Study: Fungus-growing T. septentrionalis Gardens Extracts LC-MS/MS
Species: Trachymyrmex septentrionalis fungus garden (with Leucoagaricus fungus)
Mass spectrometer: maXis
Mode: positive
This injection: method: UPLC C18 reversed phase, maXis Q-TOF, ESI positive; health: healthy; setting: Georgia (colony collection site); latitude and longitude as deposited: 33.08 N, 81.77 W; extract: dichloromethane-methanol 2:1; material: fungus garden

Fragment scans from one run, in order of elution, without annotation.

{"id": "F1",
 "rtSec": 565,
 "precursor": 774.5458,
 "mzs": [95.088, 96.077, 98.112, 116.076, 126.136, 184.079, 210.084, 273.111, 287.162, 382.225, 561.427, 561.503, 562.503, 563.505, 666.556, 706.667, 771.557, 772.588],
 "intensities": [11, 9, 7, 9, 8, 39, 11, 7, 7, 9, 8, 100, 46, 10, 8, 11, 9, 9]}

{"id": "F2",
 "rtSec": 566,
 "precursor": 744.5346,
 "mzs": [196.216, 244.149, 262.136, 264.259, 264.286, 308.144, 572.428, 599.524, 600.555, 601.537, 603.512, 632.455, 684.508, 684.558, 685.581, 741.502, 742.519, 742.543],
 "intensities": [44, 56, 58, 78, 96, 44, 66, 77, 48, 72, 70, 68, 79, 76, 54, 100, 90, 83]}

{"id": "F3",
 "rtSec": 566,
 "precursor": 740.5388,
 "mzs": [109.112, 121.096, 133.109, 149.129, 208.199, 244.134, 263.246, 306.256, 308.155, 308.210, 575.542, 599.507, 600.507, 600.564, 601.493, 603.573, 684.502, 684.589],
 "intensities": [16, 22, 14, 15, 15, 18, 13, 20, 30, 13, 14, 100, 67, 27, 27, 13, 12, 17]}

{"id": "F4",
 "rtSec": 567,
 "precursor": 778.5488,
 "mzs": [95.095, 116.065, 116.089, 149.098, 184.070, 219.987, 247.121, 262.141, 467.229, 561.483, 562.485, 588.500, 593.373, 595.393, 719.518, 720.547, 776.593, 778.543],
 "intensities": [19, 22, 11, 11, 100, 10, 10, 12, 13, 36, 40, 14, 13, 15, 26, 10, 10, 20]}

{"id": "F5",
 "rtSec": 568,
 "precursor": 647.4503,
 "mzs": [121.021, 183.063, 211.054, 211.074, 215.052, 221.133, 229.065, 250.145, 261.005, 363.127, 423.199, 424.180, 424.199, 475.305, 491.375, 535.285, 535.361, 588.460],
 "intensities": [55, 63, 56, 80, 83, 54, 48, 67, 54, 66, 100, 52, 64, 67, 61, 74, 85, 59]}

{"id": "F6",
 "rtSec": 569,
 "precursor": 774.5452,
 "mzs": [109.105, 116.064, 121.095, 135.121, 175.143, 184.069, 225.211, 242.097, 263.223, 299.260, 327.232, 337.282, 561.480, 561.545, 562.480, 563.495, 719.490, 773.010],
 "intensities": [21, 11, 10, 11, 9, 25, 16, 9, 9, 8, 9, 13, 100, 12, 33, 21, 18, 11]}

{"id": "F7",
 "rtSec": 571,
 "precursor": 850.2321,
 "mzs": [223.059, 267.021, 281.051, 284.983, 297.074, 299.047, 301.049, 326.990, 341.017, 343.005, 355.061, 356.057, 359.017, 359.057, 360.005, 371.095, 429.084, 430.082],
 "intensities": [19, 14, 22, 15, 16, 36, 16, 13, 19, 15, 100, 48, 27, 18, 15, 79, 50, 27]}

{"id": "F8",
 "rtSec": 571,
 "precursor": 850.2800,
 "mzs": [138.069, 149.048, 217.139, 223.080, 226.052, 267.006, 281.051, 285.009, 286.012, 299.057, 299.097, 355.082, 355.105, 356.084, 359.055, 575.492, 575.524, 846.751],
 "intensities": [24, 33, 29, 30, 25, 29, 31, 40, 24, 50, 37, 100, 81, 24, 38, 25, 24, 28]}

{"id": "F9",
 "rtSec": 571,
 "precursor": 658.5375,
 "mzs": [208.114, 219.159, 241.187, 279.200, 388.242, 416.267, 432.283, 433.265, 434.243, 544.268, 544.355, 545.339, 546.363, 547.382, 549.452, 656.328, 656.419, 656.484],
 "intensities": [28, 33, 45, 32, 34, 30, 40, 32, 36, 28, 79, 29, 68, 34, 29, 34, 38, 100]}

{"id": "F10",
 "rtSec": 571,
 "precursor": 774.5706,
 "mzs": [116.066, 134.105, 137.128, 146.976, 184.039, 184.073, 228.080, 263.230, 283.055, 287.145, 301.055, 507.384, 561.487, 562.485, 575.492, 603.354, 719.547, 772.516],
 "intensities": [19, 14, 12, 12, 14, 37, 17, 18, 16, 14, 13, 13, 100, 30, 15, 12, 15, 12]}

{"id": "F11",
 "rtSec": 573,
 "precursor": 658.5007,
 "mzs": [174.142, 258.107, 323.172, 375.306, 416.223, 434.249, 435.184, 544.366, 544.408, 545.331, 546.369, 546.410, 547.379, 548.388, 596.494, 599.462, 656.470, 658.504],
 "intensities": [5, 4, 5, 4, 7, 10, 4, 11, 5, 5, 42, 17, 16, 6, 5, 4, 20, 100]}

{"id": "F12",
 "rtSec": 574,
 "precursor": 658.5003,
 "mzs": [155.088, 342.232, 362.081, 416.213, 434.247, 500.482, 544.363, 546.383, 547.130, 547.364, 547.390, 548.383, 561.498, 617.597, 656.472, 656.519, 656.652, 658.492],
 "intensities": [5, 5, 5, 5, 18, 6, 5, 51, 5, 11, 11, 6, 5, 5, 6, 7, 5, 100]}

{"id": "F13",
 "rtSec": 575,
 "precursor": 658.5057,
 "mzs": [137.121, 151.070, 188.119, 209.083, 210.120, 227.093, 229.997, 233.200, 350.058, 377.191, 416.227, 434.178, 470.191, 546.366, 546.464, 547.393, 548.389, 656.475],
 "intensities": [21, 20, 21, 23, 23, 25, 20, 30, 22, 20, 23, 24, 21, 100, 68, 50, 26, 24]}

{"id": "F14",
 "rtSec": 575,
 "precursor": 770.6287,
 "mzs": [262.260, 273.249, 276.269, 278.268, 290.277, 290.338, 291.297, 300.316, 308.292, 382.183, 396.343, 561.482, 572.484, 572.557, 572.652, 573.520, 603.513, 666.635],
 "intensities": [23, 24, 27, 17, 100, 37, 17, 19, 22, 23, 24, 27, 22, 24, 20, 18, 18, 17]}

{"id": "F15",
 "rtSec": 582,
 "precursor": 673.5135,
 "mzs": [95.087, 109.077, 124.992, 159.131, 177.061, 177.083, 178.089, 191.053, 193.127, 265.190, 333.010, 337.233, 338.228, 353.249, 379.228, 497.337, 497.377, 575.475],
 "intensities": [14, 11, 19, 11, 63, 100, 17, 11, 22, 18, 14, 26, 11, 13, 11, 15, 20, 25]}

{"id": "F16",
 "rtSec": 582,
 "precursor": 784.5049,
 "mzs": [104.100, 120.009, 167.982, 184.030, 184.069, 185.018, 185.089, 186.062, 207.998, 235.147, 311.237, 439.248, 505.221, 525.802, 651.472, 741.484, 782.523, 782.556],
 "intensities": [10, 7, 7, 14, 100, 6, 13, 6, 11, 6, 8, 8, 6, 7, 7, 10, 6, 7]}

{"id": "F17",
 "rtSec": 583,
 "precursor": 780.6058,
 "mzs": [124.969, 161.113, 184.039, 184.074, 185.044, 185.056, 191.948, 207.047, 309.114, 325.136, 504.304, 563.367, 593.372, 597.465, 719.549, 720.480, 741.496, 742.335],
 "intensities": [5, 5, 32, 100, 6, 6, 6, 6, 7, 6, 10, 5, 13, 5, 12, 13, 6, 5]}

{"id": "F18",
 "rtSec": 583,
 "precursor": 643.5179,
 "mzs": [168.002, 177.091, 177.160, 178.080, 179.109, 193.068, 193.104, 193.129, 194.126, 265.193, 337.201, 337.248, 338.267, 353.281, 469.148, 497.353, 497.403, 497.454],
 "intensities": [10, 100, 12, 11, 11, 14, 23, 51, 12, 13, 10, 24, 11, 13, 14, 13, 40, 15]}

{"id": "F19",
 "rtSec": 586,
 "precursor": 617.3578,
 "mzs": [172.908, 203.105, 219.110, 219.163, 220.175, 291.106, 307.062, 307.145, 314.185, 333.095, 335.121, 350.110, 351.143, 352.132, 419.143, 475.261, 540.005, 578.333],
 "intensities": [22, 21, 38, 100, 21, 22, 22, 22, 22, 25, 27, 23, 61, 37, 22, 23, 41, 21]}

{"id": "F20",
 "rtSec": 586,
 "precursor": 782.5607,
 "mzs": [107.045, 109.102, 139.140, 149.062, 184.073, 185.077, 225.126, 245.155, 293.106, 315.124, 415.181, 416.168, 457.189, 471.272, 563.217, 564.243, 565.224, 619.287],
 "intensities": [21, 5, 5, 4, 100, 10, 4, 4, 5, 5, 5, 5, 6, 4, 13, 5, 5, 14]}

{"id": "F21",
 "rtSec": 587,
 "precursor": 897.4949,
 "mzs": [107.049, 149.059, 159.076, 163.108, 219.166, 267.122, 415.178, 563.224, 564.220, 565.228, 619.290, 620.290, 675.350, 676.330, 711.287, 712.269, 731.421, 767.336],
 "intensities": [19, 23, 8, 28, 11, 10, 19, 100, 51, 8, 55, 25, 55, 12, 9, 9, 9, 11]}

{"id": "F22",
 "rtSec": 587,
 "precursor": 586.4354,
 "mzs": [121.101, 250.066, 306.125, 362.184, 363.192, 391.977, 418.246, 419.264, 474.247, 474.313, 475.313, 475.976, 476.322, 476.347, 530.383, 531.388, 557.961, 558.057],
 "intensities": [4, 5, 10, 20, 5, 7, 40, 18, 9, 100, 26, 6, 5, 6, 38, 9, 7, 7]}

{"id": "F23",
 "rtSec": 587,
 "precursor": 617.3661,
 "mzs": [107.045, 163.110, 203.126, 219.172, 220.182, 275.085, 289.133, 289.942, 306.084, 333.113, 333.965, 335.101, 351.119, 352.930, 415.962, 477.977, 540.007, 558.007],
 "intensities": [8, 15, 11, 100, 18, 8, 14, 8, 11, 14, 9, 12, 24, 11, 9, 9, 28, 15]}

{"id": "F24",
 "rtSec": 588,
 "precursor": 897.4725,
 "mzs": [163.117, 415.121, 415.176, 513.259, 563.190, 563.240, 564.217, 564.256, 619.204, 619.272, 619.320, 620.314, 621.277, 675.261, 675.331, 675.377, 676.374, 731.409],
 "intensities": [12, 19, 25, 12, 58, 100, 31, 47, 16, 46, 58, 15, 16, 23, 58, 37, 30, 17]}

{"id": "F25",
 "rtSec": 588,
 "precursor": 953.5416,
 "mzs": [163.113, 415.170, 458.205, 471.239, 563.101, 563.162, 563.230, 564.255, 619.307, 620.301, 621.289, 675.355, 676.313, 676.363, 729.295, 731.441, 732.398, 732.449],
 "intensities": [17, 21, 13, 13, 14, 41, 100, 31, 36, 31, 13, 49, 17, 26, 13, 19, 21, 25]}

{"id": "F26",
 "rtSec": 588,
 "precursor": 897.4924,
 "mzs": [149.060, 163.086, 163.113, 164.100, 205.121, 415.130, 415.177, 563.227, 563.265, 619.250, 619.290, 619.330, 620.324, 675.399, 676.345, 676.405, 712.299, 729.321],
 "intensities": [39, 17, 25, 17, 21, 17, 29, 68, 100, 29, 43, 49, 50, 33, 20, 39, 15, 19]}

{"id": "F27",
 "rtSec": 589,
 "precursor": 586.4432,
 "mzs": [159.050, 167.974, 212.080, 282.171, 307.218, 418.251, 418.299, 419.170, 428.272, 474.250, 474.309, 475.302, 475.339, 530.386, 530.437, 557.976, 558.029, 559.048],
 "intensities": [14, 16, 15, 21, 15, 50, 16, 15, 15, 15, 100, 24, 39, 21, 21, 14, 33, 17]}

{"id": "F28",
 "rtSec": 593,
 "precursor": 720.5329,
 "mzs": [147.117, 149.130, 199.983, 235.154, 278.142, 436.275, 453.216, 462.201, 467.215, 496.293, 497.293, 533.194, 548.412, 577.512, 579.369, 608.404, 622.515, 720.540],
 "intensities": [17, 14, 12, 15, 14, 23, 42, 12, 12, 29, 22, 12, 17, 17, 16, 70, 15, 100]}

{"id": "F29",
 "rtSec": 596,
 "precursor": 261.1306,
 "mzs": [115.960, 184.095, 206.103, 215.888, 217.072, 220.869, 259.184, 261.130],
 "intensities": [4, 18, 8, 12, 9, 9, 11, 100]}

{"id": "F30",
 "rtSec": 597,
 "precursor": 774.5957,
 "mzs": [184.066, 203.137, 205.117, 219.174, 240.105, 293.185, 497.345, 511.348, 512.359, 513.353, 513.384, 553.404, 555.413, 556.414, 574.411, 718.519, 719.499, 774.585],
 "intensities": [11, 14, 13, 86, 12, 21, 23, 100, 61, 23, 21, 14, 21, 16, 11, 13, 11, 78]}

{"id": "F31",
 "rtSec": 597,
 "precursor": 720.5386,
 "mzs": [221.226, 258.076, 278.133, 327.069, 372.254, 374.075, 439.213, 453.193, 496.250, 496.284, 497.300, 548.403, 551.244, 593.361, 608.411, 609.428, 717.521, 720.536],
 "intensities": [12, 11, 23, 11, 12, 11, 11, 15, 11, 14, 28, 11, 17, 16, 50, 26, 12, 100]}

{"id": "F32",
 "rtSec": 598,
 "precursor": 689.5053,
 "mzs": [197.053, 203.101, 237.115, 239.064, 259.133, 297.276, 337.311, 353.161, 363.180, 393.280, 424.061, 453.029, 518.283, 577.266, 577.374, 578.372, 579.406, 689.500],
 "intensities": [10, 8, 9, 7, 8, 11, 5, 6, 7, 6, 6, 6, 8, 6, 40, 13, 9, 100]}

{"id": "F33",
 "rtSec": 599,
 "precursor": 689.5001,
 "mzs": [216.953, 240.052, 270.207, 339.038, 348.194, 366.224, 432.172, 465.245, 466.232, 466.284, 468.256, 475.996, 577.376, 578.376, 579.373, 580.380, 670.440, 689.491],
 "intensities": [7, 7, 7, 8, 6, 8, 6, 13, 6, 10, 7, 6, 19, 10, 20, 12, 13, 100]}

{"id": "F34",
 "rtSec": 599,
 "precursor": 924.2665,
 "mzs": [223.061, 225.042, 281.048, 286.008, 297.085, 299.059, 341.033, 355.068, 356.068, 359.028, 360.025, 361.026, 371.097, 372.098, 373.092, 429.088, 430.093, 445.125],
 "intensities": [14, 15, 27, 12, 23, 28, 21, 100, 52, 52, 23, 13, 40, 14, 17, 60, 26, 17]}

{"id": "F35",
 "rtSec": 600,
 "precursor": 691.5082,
 "mzs": [117.959, 125.090, 181.160, 227.035, 269.962, 313.277, 322.962, 353.122, 365.290, 421.260, 465.247, 467.256, 577.372, 578.372, 579.389, 580.393, 689.485, 691.506],
 "intensities": [4, 4, 5, 4, 5, 5, 4, 4, 4, 4, 14, 8, 10, 5, 14, 4, 36, 100]}

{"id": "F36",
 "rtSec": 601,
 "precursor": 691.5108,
 "mzs": [109.103, 179.086, 207.098, 208.213, 236.099, 317.029, 393.307, 467.250, 530.376, 575.540, 577.367, 578.379, 579.388, 580.326, 580.384, 659.483, 689.490, 691.508],
 "intensities": [4, 3, 3, 3, 3, 3, 3, 4, 3, 2, 8, 3, 18, 2, 7, 4, 18, 100]}

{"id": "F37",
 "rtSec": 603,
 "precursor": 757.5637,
 "mzs": [184.068, 287.047, 317.274, 349.941, 363.162, 388.680, 403.253, 431.205, 462.363, 515.397, 544.353, 645.460, 646.452, 658.470, 690.445, 716.456, 719.407, 757.562],
 "intensities": [26, 6, 7, 8, 6, 7, 7, 7, 6, 8, 7, 10, 6, 6, 7, 8, 6, 100]}

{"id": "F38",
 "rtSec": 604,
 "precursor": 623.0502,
 "mzs": [292.930, 331.959, 393.960, 393.985, 413.931, 413.988, 415.944, 455.941, 455.988, 475.938, 475.974, 476.014, 477.939, 477.984, 539.944, 540.006, 541.014, 557.999],
 "intensities": [13, 12, 19, 17, 12, 21, 12, 14, 18, 12, 18, 15, 18, 40, 40, 100, 16, 34]}

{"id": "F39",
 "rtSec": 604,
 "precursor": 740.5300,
 "mzs": [107.090, 109.092, 123.110, 133.105, 135.114, 137.129, 161.125, 175.139, 263.218, 263.244, 325.130, 337.249, 599.426, 599.501, 600.367, 600.493, 601.459, 601.521],
 "intensities": [6, 10, 14, 7, 7, 6, 9, 6, 10, 8, 6, 6, 18, 100, 9, 46, 6, 14]}

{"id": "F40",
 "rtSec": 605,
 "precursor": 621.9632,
 "mzs": [269.933, 289.939, 311.946, 331.947, 351.954, 353.953, 373.961, 393.968, 413.973, 415.969, 455.986, 457.982, 475.985, 477.982, 478.983, 539.999, 541.005, 558.008],
 "intensities": [9, 8, 7, 16, 7, 9, 6, 25, 15, 13, 21, 10, 20, 47, 5, 100, 7, 31]}

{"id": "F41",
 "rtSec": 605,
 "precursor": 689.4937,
 "mzs": [151.166, 223.036, 239.043, 377.272, 465.247, 466.245, 467.252, 468.235, 503.295, 577.173, 577.266, 577.374, 577.431, 578.300, 579.377, 686.359, 686.768, 687.987],
 "intensities": [59, 39, 48, 41, 100, 55, 57, 44, 44, 59, 59, 80, 40, 42, 88, 82, 76, 58]}

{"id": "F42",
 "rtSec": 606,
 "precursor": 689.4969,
 "mzs": [129.053, 187.095, 279.123, 327.242, 393.257, 465.217, 465.279, 577.361, 577.401, 578.394, 579.412, 589.486, 633.428, 641.424, 686.131, 686.191, 687.508, 689.499],
 "intensities": [9, 11, 8, 8, 11, 14, 8, 12, 24, 8, 8, 9, 10, 9, 18, 13, 11, 100]}

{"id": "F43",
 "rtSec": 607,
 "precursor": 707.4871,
 "mzs": [115.960, 141.098, 180.145, 184.072, 235.072, 265.139, 286.283, 322.181, 359.174, 589.435, 606.375, 611.404, 639.504, 639.573, 640.504, 640.657, 645.498, 705.524],
 "intensities": [15, 15, 20, 15, 15, 15, 18, 18, 15, 15, 24, 19, 100, 17, 58, 20, 15, 33]}

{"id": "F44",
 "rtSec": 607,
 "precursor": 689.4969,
 "mzs": [121.101, 195.066, 403.245, 404.247, 413.037, 413.154, 444.376, 447.258, 465.255, 466.251, 467.245, 468.262, 527.461, 577.372, 578.364, 687.470, 687.578, 689.499],
 "intensities": [10, 12, 12, 11, 10, 12, 10, 11, 22, 14, 11, 12, 9, 32, 18, 9, 9, 100]}

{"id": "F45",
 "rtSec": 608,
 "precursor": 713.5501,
 "mzs": [151.152, 173.098, 221.042, 240.059, 263.250, 293.935, 378.323, 431.293, 433.315, 434.309, 434.364, 573.496, 576.502, 578.514, 632.993, 695.525, 697.593, 713.558],
 "intensities": [14, 10, 10, 15, 16, 11, 11, 12, 70, 18, 10, 10, 14, 12, 10, 11, 10, 100]}

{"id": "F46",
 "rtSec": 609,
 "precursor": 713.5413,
 "mzs": [109.100, 161.130, 165.085, 195.104, 207.217, 271.008, 335.266, 379.336, 433.306, 434.244, 434.311, 573.507, 575.510, 583.464, 586.965, 711.028, 711.292, 713.544],
 "intensities": [11, 7, 10, 8, 7, 7, 7, 7, 100, 10, 30, 8, 9, 7, 9, 11, 8, 41]}

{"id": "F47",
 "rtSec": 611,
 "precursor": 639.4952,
 "mzs": [109.097, 167.963, 338.279, 352.930, 359.244, 401.983, 507.323, 546.244, 639.498],
 "intensities": [10, 11, 9, 7, 16, 8, 9, 4, 100]}

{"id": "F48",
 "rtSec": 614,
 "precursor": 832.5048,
 "mzs": [205.086, 217.097, 232.098, 236.032, 240.011, 254.031, 277.109, 294.038, 439.236, 530.270, 532.176, 532.280, 553.236, 575.517, 576.261, 623.470, 677.445, 832.494],
 "intensities": [12, 12, 10, 12, 19, 11, 13, 12, 13, 13, 10, 10, 10, 11, 23, 17, 10, 100]}

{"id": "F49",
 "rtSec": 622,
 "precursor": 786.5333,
 "mzs": [123.091, 124.085, 125.080, 184.072, 439.207, 495.261, 551.265, 551.323, 552.304, 575.434, 575.487, 576.474, 577.540, 607.323, 607.387, 608.332, 608.390, 663.418],
 "intensities": [15, 100, 9, 5, 4, 16, 11, 17, 6, 7, 10, 4, 3, 6, 13, 5, 9, 6]}

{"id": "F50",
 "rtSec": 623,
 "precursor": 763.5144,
 "mzs": [97.073, 98.068, 101.070, 102.075, 120.964, 191.168, 439.221, 495.259, 551.322, 599.497, 601.511, 621.486, 622.489, 664.464, 666.332, 719.472, 720.643, 763.506],
 "intensities": [13, 5, 100, 18, 15, 5, 7, 9, 10, 14, 6, 7, 12, 6, 5, 5, 6, 7]}

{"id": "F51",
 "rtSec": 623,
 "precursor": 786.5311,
 "mzs": [116.070, 123.091, 124.086, 124.121, 125.081, 125.106, 184.071, 440.207, 495.266, 496.268, 551.329, 552.331, 575.500, 576.502, 607.389, 608.396, 663.455, 664.462],
 "intensities": [10, 17, 100, 6, 22, 10, 14, 6, 22, 13, 37, 11, 25, 16, 24, 19, 27, 6]}

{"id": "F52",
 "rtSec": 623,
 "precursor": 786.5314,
 "mzs": [116.074, 123.085, 124.077, 125.076, 184.068, 185.094, 239.189, 495.282, 496.234, 551.372, 575.386, 575.422, 575.477, 575.558, 607.285, 607.354, 663.506, 784.549],
 "intensities": [15, 37, 100, 35, 47, 19, 18, 14, 15, 19, 16, 18, 40, 27, 22, 18, 25, 27]}

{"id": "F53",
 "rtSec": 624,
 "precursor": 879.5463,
 "mzs": [213.118, 215.054, 215.084, 215.106, 215.158, 216.083, 216.128, 217.089, 217.118, 217.788, 218.081, 218.116, 218.161, 221.181, 239.081, 308.083, 686.541, 838.370],
 "intensities": [5, 5, 5, 9, 5, 6, 5, 100, 100, 5, 5, 10, 6, 6, 7, 5, 5, 6]}

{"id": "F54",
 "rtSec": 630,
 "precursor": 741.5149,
 "mzs": [121.100, 123.118, 175.149, 191.105, 246.093, 263.237, 264.234, 292.209, 337.281, 463.266, 463.295, 464.315, 599.497, 600.501, 609.038, 699.118, 739.432, 741.507],
 "intensities": [14, 35, 15, 13, 14, 20, 14, 15, 27, 15, 15, 12, 50, 22, 16, 13, 12, 100]}

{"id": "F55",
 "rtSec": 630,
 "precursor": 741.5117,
 "mzs": [95.085, 109.098, 124.940, 185.078, 221.200, 306.272, 307.292, 324.289, 337.263, 396.319, 465.222, 487.314, 545.450, 599.500, 600.508, 601.537, 635.468, 741.504],
 "intensities": [23, 16, 21, 15, 13, 10, 13, 14, 18, 11, 10, 11, 11, 93, 55, 14, 11, 100]}

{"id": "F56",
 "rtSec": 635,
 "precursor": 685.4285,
 "mzs": [226.868, 273.040, 301.242, 371.154, 421.147, 495.215, 510.965, 521.997, 601.927, 607.057, 615.519, 616.463, 616.512, 617.467, 637.240, 659.894, 683.322, 685.428],
 "intensities": [6, 6, 4, 7, 7, 4, 5, 6, 5, 4, 24, 8, 9, 6, 5, 3, 7, 100]}

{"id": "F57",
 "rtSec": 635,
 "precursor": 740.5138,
 "mzs": [98.063, 120.967, 123.127, 142.957, 147.116, 164.001, 205.040, 247.243, 302.236, 362.277, 448.293, 597.492, 599.496, 599.540, 600.507, 606.518, 715.791, 737.534],
 "intensities": [11, 17, 16, 28, 16, 11, 13, 14, 13, 15, 16, 16, 100, 36, 26, 12, 17, 22]}

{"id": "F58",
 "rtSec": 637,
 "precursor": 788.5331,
 "mzs": [115.966, 122.991, 125.007, 205.045, 235.958, 281.142, 313.203, 313.269, 504.258, 575.508, 576.488, 577.500, 607.388, 708.986, 720.643, 784.443, 785.496, 786.485],
 "intensities": [15, 22, 20, 14, 14, 15, 12, 20, 15, 100, 20, 17, 14, 14, 30, 12, 32, 23]}

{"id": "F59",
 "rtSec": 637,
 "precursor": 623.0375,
 "mzs": [269.935, 331.943, 334.927, 371.965, 393.971, 394.941, 395.966, 413.977, 415.969, 455.980, 456.016, 457.975, 475.995, 477.987, 540.006, 541.024, 558.009, 623.034],
 "intensities": [21, 26, 10, 15, 37, 11, 12, 42, 16, 9, 11, 17, 26, 43, 100, 9, 46, 77]}

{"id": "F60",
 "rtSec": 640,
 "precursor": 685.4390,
 "mzs": [115.987, 300.285, 301.138, 313.268, 319.130, 337.247, 374.082, 419.004, 514.118, 525.842, 589.504, 615.483, 616.483, 616.527, 617.451, 617.500, 683.260, 683.605],
 "intensities": [13, 17, 11, 28, 10, 11, 13, 12, 10, 11, 14, 100, 84, 23, 11, 10, 10, 9]}
